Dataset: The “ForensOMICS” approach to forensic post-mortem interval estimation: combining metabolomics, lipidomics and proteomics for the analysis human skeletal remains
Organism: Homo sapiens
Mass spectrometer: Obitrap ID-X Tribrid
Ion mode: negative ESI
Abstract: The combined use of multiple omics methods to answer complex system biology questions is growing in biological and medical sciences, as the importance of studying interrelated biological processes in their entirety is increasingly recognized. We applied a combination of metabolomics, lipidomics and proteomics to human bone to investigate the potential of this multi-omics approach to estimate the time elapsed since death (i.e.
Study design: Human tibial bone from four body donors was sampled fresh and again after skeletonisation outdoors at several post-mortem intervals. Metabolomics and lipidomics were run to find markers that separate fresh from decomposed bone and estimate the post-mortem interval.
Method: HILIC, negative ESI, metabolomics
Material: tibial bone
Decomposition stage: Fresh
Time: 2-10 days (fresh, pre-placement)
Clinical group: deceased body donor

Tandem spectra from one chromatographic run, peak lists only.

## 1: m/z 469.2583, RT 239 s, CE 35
dominant, above 50% of base peak: m/z 173.4024	173.4118
major, 15-50%: m/z 333.0711	423.1221
minor, 4-15%: m/z 72.2046	81.2783	87.3638	92.4859	108.5162	126.5572	257.4214	312.5533	332.6411	349.4905

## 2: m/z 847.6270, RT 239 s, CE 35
dominant, above 50% of base peak: m/z 847.6258
major, 15-50%: m/z 281.2473
minor, 4-15%: m/z 167.1066	185.1174	207.0484	297.2430	331.8551	490.3111	583.3842	845.2006
trace, below 4%: m/z 109.1049	120.9153	159.1856	342.7396

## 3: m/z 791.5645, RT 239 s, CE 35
dominant, above 50% of base peak: m/z 97.0653	255.2311	281.2469	791.5686
major, 15-50%: m/z 138.1426	200.9269	226.7742	248.1246	327.9941	343.8288	420.8183	495.7618	529.4347	674.5123

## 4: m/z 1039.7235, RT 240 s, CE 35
dominant, above 50% of base peak: m/z 281.2471
major, 15-50%: m/z 205.1174	210.1846	234.0137	249.8507	290.0670	356.2026	401.8147	412.9241	467.2211	652.6716	790.9860	797.3672	817.7574

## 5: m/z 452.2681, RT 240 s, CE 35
dominant, above 50% of base peak: m/z 173.4034
major, 15-50%: m/z 173.4128
minor, 4-15%: m/z 71.1124	72.6584	74.0666	106.1527	107.6588	155.7144	165.9536	166.0285	225.3579	364.4763

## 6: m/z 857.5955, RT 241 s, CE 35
dominant, above 50% of base peak: m/z 255.2317	262.9102	281.2463	857.6059
major, 15-50%: m/z 178.1745	298.7698	431.1939	534.1909	588.4270	706.1234

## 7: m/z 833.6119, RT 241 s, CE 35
dominant, above 50% of base peak: m/z 833.6110
minor, 4-15%: m/z 122.0807	135.0463	155.1068	241.2140	253.2299	255.2320	295.2265	427.0407	822.4611

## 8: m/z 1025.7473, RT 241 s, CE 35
dominant, above 50% of base peak: m/z 281.2473	329.2316
major, 15-50%: m/z 111.1248	113.0577	122.8342	151.9208	178.1467	216.9359	348.1866	617.8925

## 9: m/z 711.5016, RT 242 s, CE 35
dominant, above 50% of base peak: m/z 102.0548	154.0120	281.2493	283.9956	287.8223	316.7929	347.8340	396.4694	398.0300	433.7873	466.4710	469.4464	474.0152	521.5703

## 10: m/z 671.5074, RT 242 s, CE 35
dominant, above 50% of base peak: m/z 147.3090	173.4072
major, 15-50%: m/z 147.2899	147.2986	147.3193	147.3282
minor, 4-15%: m/z 82.7707	86.8024	107.8295	147.2645	147.2825	147.3369	180.5127	224.4354

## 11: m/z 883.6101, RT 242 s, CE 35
dominant, above 50% of base peak: m/z 281.2475	314.8724	377.4553	497.2438	781.7633
major, 15-50%: m/z 112.0189	130.0874	133.9440	133.9839	141.9293	150.8666	171.1023	212.7835	378.7662

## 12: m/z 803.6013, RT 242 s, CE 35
dominant, above 50% of base peak: m/z 803.6009
major, 15-50%: m/z 125.0963	279.2311	297.2425	523.3625	541.3749
minor, 4-15%: m/z 93.8654	116.8725	119.9206	124.9371	142.8450	187.0968

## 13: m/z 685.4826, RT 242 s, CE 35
dominant, above 50% of base peak: m/z 112.9849	119.9074	169.9229	218.8703	365.9602	465.1887	481.7291	639.4066	668.4128

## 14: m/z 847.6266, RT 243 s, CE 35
dominant, above 50% of base peak: m/z 847.6249
major, 15-50%: m/z 281.2471
minor, 4-15%: m/z 90.8746	102.0042	107.9354	125.0964	128.9708	167.9641	184.1888	295.2277	297.2431	752.1968	791.4403

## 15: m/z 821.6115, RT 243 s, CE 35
dominant, above 50% of base peak: m/z 821.6101
minor, 4-15%: m/z 125.0964	141.0916	171.1017	187.0964	215.1271	255.2308	261.1333	281.2472	295.2258	449.3930	525.3766	775.5711
trace, below 4%: m/z 165.0621

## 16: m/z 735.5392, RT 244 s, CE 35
dominant, above 50% of base peak: m/z 735.5396
major, 15-50%: m/z 99.0081	167.1750	181.1811	193.8415	281.2464	425.3799	558.7462	563.7333	625.1207	671.4885
minor, 4-15%: m/z 102.9763	111.0688	114.1164

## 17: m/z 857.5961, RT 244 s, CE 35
dominant, above 50% of base peak: m/z 255.2315	272.3141	289.8673	332.2125	427.8948
major, 15-50%: m/z 113.0800	120.1367	122.0603	142.9742	151.1505	213.1049

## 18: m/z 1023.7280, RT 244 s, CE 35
dominant, above 50% of base peak: m/z 140.1299	181.8461	187.1045	281.2475	378.3350	596.0089	981.4955
major, 15-50%: m/z 107.9575	113.9643

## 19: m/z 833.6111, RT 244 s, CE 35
dominant, above 50% of base peak: m/z 833.6114
minor, 4-15%: m/z 98.0944	181.1225	186.9384	255.2313	281.2475	357.7680	414.9610	540.2786	547.8746	580.7491	588.4018	617.5350	787.4421

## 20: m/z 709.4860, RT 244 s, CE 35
dominant, above 50% of base peak: m/z 96.1158	281.2484
major, 15-50%: m/z 97.8648	163.0455	201.2245	395.9866

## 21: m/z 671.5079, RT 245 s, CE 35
dominant, above 50% of base peak: m/z 255.2328	256.7172	422.2361	503.9455	573.2841

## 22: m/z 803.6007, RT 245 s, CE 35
dominant, above 50% of base peak: m/z 803.6005
major, 15-50%: m/z 125.0964	297.2417	523.3644
minor, 4-15%: m/z 120.8940	126.9243	177.8864	187.0968	215.2362	221.9126	239.2192	279.2313	791.1318

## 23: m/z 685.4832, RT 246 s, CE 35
dominant, above 50% of base peak: m/z 89.0069	91.8610	119.9694	217.1950	286.8702	349.0389	507.3145	522.4791	639.4105
major, 15-50%: m/z 111.9443

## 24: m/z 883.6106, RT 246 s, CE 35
dominant, above 50% of base peak: m/z 134.8266	147.8096	161.8545	178.0517	275.7235	281.2480	300.0725	330.1997	342.0491	369.2801	497.4547	508.3157
major, 15-50%: m/z 111.0803	112.8890

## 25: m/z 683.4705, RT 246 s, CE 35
dominant, above 50% of base peak: m/z 505.3188	637.4141
major, 15-50%: m/z 100.9329
minor, 4-15%: m/z 208.9694	337.8470	390.8212	562.4401

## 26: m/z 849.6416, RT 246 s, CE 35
dominant, above 50% of base peak: m/z 849.6387
major, 15-50%: m/z 169.1223	281.2469
minor, 4-15%: m/z 107.0061	115.9198	171.1018	191.9098	265.7977	297.2415	348.9424	395.4651	421.3433	719.3012	831.6118

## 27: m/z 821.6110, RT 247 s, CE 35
dominant, above 50% of base peak: m/z 100.9329	125.0964	158.9745	281.2470
major, 15-50%: m/z 101.0679	104.8628	115.9203	151.8703	173.8669	187.0961	255.2316	269.0237	315.2526	545.3519

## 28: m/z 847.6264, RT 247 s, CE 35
dominant, above 50% of base peak: m/z 847.6259
major, 15-50%: m/z 281.2472
minor, 4-15%: m/z 90.9461	143.8844	215.9190	226.8057	583.3829	683.4312	788.4351	801.5861

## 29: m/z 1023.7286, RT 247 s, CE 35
dominant, above 50% of base peak: m/z 117.1112	118.1549	131.1537	689.0226	871.3020

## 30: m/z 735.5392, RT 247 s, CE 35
dominant, above 50% of base peak: m/z 735.5389
major, 15-50%: m/z 99.0080	102.0482	125.1625	139.9763	171.8487	179.2108	232.2718	281.2480	402.8069	468.9063
minor, 4-15%: m/z 99.0297	105.0932	106.8473
